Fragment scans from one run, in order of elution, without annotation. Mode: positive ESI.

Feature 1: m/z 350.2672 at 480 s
Product m/z | abundance
:-: | :-:
200.1524 | 9658
214.9114 | 8969
220.9407 | 9311
278.1967 | 7416
282.9008 | 7069
295.2146 | 10000
300.9155 | 7069
328.1826 | 6898
328.2115 | 7416
331.2813 | 8969

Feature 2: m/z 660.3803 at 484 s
Product m/z | abundance
:-: | :-:
166.0003 | 7899
233.1189 | 5581
284.1443 | 5581
305.2123 | 5475
379.2202 | 5687
552.3239 | 6636
606.3838 | 7267
624.3875 | 10000
625.3793 | 6424
657.2988 | 8949

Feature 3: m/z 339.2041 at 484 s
Product m/z | abundance
:-: | :-:
67.9213 | 3017
123.1171 | 2905
279.1944 | 10000
280.1882 | 3185
283.2961 | 3967
301.2472 | 2962
308.0948 | 2905
329.6665 | 2905
337.0984 | 2850
337.2707 | 6649

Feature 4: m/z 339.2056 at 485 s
Product m/z | abundance
:-: | :-:
46.9786 | 249
279.1913 | 10000
280.1960 | 924
281.2017 | 363
330.6579 | 443
337.2367 | 270
337.2664 | 329

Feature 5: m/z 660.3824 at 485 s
Product m/z | abundance
:-: | :-:
109.1030 | 4059
233.0578 | 4361
262.1800 | 4135
295.1529 | 4361
339.1953 | 8721
340.1868 | 4888
345.2375 | 4964
370.1734 | 5262
624.3850 | 10000
644.3383 | 4813

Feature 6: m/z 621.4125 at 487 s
Product m/z | abundance
:-: | :-:
250.1200 | 673
263.1153 | 814
279.1899 | 1936
323.1250 | 912
326.2057 | 786
339.1940 | 10000
339.2832 | 1136
340.2003 | 2272
342.2040 | 968
489.2332 | 842

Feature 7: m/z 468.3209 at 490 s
Product m/z | abundance
:-: | :-:
95.0817 | 2378
149.0174 | 2242
169.0402 | 2198
224.8306 | 2242
230.0587 | 2691
257.1066 | 2242
429.0577 | 2466
437.2931 | 2378
466.2713 | 2512
466.5344 | 10000

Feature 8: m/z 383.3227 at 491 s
Product m/z | abundance
:-: | :-:
128.1050 | 8036
142.9384 | 8036
183.9940 | 8626
208.0920 | 10000
224.1389 | 9799
254.1139 | 9410
295.1569 | 8626
305.2647 | 8820
353.9352 | 9216
367.1512 | 9410

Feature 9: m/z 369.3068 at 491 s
Product m/z | abundance
:-: | :-:
184.1237 | 6481
238.2741 | 7465
240.0193 | 6762
268.2583 | 6481
278.0909 | 6621
282.9816 | 10000
301.6725 | 8032
329.1719 | 6621
338.0495 | 7746
346.1967 | 6621

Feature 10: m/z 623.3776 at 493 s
Product m/z | abundance
:-: | :-:
226.9528 | 3089
271.1447 | 2819
279.1902 | 3785
307.2261 | 2471
339.1932 | 10000
340.1998 | 2935
477.3021 | 2279
478.3122 | 3745
533.3673 | 3283
621.3916 | 4056

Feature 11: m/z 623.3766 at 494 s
Product m/z | abundance
:-: | :-:
254.1129 | 3318
271.1448 | 6436
273.1461 | 2153
310.1790 | 2583
311.1861 | 2380
339.1975 | 10000
340.1980 | 4153
341.2016 | 2356
477.3060 | 7271
621.3868 | 8232

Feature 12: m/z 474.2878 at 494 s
Product m/z | abundance
:-: | :-:
123.0752 | 9003
169.0453 | 9003
195.0742 | 8602
215.0458 | 9599
324.8847 | 10000
345.6597 | 9204
382.8024 | 9204
411.1853 | 8803
413.8575 | 8402
471.3448 | 9599

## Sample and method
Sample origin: Cyanobacteria
Acquired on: maXis
Preparation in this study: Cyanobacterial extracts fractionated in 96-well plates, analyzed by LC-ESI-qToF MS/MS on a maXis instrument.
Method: LC-ESI-qToF MS/MS, maXis
Dataset: Cyanobacteria
